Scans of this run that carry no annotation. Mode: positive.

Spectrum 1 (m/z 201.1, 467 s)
71.9 7
81.1 12
82.9 7
85.1 4
87.9 10
93.1 4
94.9 9
97.1 8
99.8 4
114.1 8
119.2 4
128.9 17
130.0 12
141.1 24
151.0 3
155.0 10
158.0 11
158.9 15
160.0 42
163.1 5
164.2 11
164.9 10
171.2 5
180.1 15
183.0 100
184.2 11
188.9 4
201.1 9

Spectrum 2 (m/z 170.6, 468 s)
71.9 15
88.9 100
123.9 3
130.0 3
149.5 3
151.9 6
153.0 13

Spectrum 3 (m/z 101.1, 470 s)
58.9 34
59.9 100
69.0 7
70.9 4
73.0 16
82.9 15
101.2 10

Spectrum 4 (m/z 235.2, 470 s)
86.0 100
179.0 40
193.9 20
212.0 3
217.2 4
217.8 3
235.1 6

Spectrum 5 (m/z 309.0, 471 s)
166.1 9
174.9 3
220.3 8
253.2 8
253.8 3
263.0 100
268.0 60
272.0 8
273.0 5
290.2 7
291.2 34
292.4 5
294.0 4
299.5 6
309.2 5

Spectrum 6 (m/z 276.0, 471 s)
142.0 10
174.0 15
192.2 6
194.1 9
194.9 4
213.3 5
217.5 8
226.9 3
230.2 21
231.1 16
233.9 17
234.9 100
240.4 5
241.0 29
246.1 8
257.1 21
258.0 53
259.0 28
267.0 3
276.2 23

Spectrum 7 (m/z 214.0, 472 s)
81.0 8
84.1 9
88.0 29
95.1 6
130.9 7
157.0 6
158.0 100
163.1 6
166.8 4
167.5 14
168.0 11
171.1 17
172.9 72
175.5 3
180.9 9
187.0 4
187.8 10
193.4 21
195.2 12
196.1 41
197.1 12
205.1 14
213.9 17

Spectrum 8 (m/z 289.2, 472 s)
107.0 4
127.3 7
138.1 23
144.9 62
147.4 11
171.2 13
172.1 14
174.0 5
189.0 4
198.7 33
200.2 21
205.2 7
209.4 7
214.6 6
215.1 14
216.1 11
218.1 11
224.7 16
231.1 61
232.2 7
243.2 19
247.7 47
248.4 9
252.4 5
253.3 4
257.1 12
271.0 100
280.3 7

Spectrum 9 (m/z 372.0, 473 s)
129.1 19
133.0 12
146.8 33
147.3 14
150.9 8
203.6 7
211.0 11
229.1 14
241.0 30
253.2 23
258.9 100
260.0 12
263.4 8
266.2 12
268.0 10
298.9 8
307.1 8
309.0 15
310.2 15
313.3 8
327.0 7
328.9 11
331.0 24
335.9 18
337.0 48
353.2 56
354.1 66
355.1 72

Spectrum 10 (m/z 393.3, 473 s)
148.9 100
149.9 58
151.0 25
168.0 21
172.1 5
215.1 5
235.4 9
256.9 6
260.2 10
260.7 8
261.5 13
262.8 18
279.9 37
281.1 64
322.4 5
331.0 9
333.5 11
335.0 14
347.1 36
348.4 11
349.4 17
351.8 34
355.4 14
357.0 53
359.8 13
375.0 35
375.6 44
376.3 17

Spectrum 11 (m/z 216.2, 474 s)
109.8 7
128.1 6
132.3 4
145.1 6
166.1 6
169.9 19
171.1 19
172.9 5
174.9 100
179.7 7
180.2 5
184.3 5
185.1 4
192.4 10
198.0 74
199.1 78
200.9 15
207.0 3
216.1 30

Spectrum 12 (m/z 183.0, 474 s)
141.9 100
153.0 14
161.9 4
165.0 19
174.0 6

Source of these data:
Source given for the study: sea water
Mass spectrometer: TSQ Vantage (Thermo Scientific)
This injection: material: surface seawater; setting: coastal bay, surface water; method: reverse phase LC, TSQ Vantage SRM, ESI
Project: MetaboLights MTBLS293 - GNPS Metabolites from surface seawater collected in Narragansett Bay
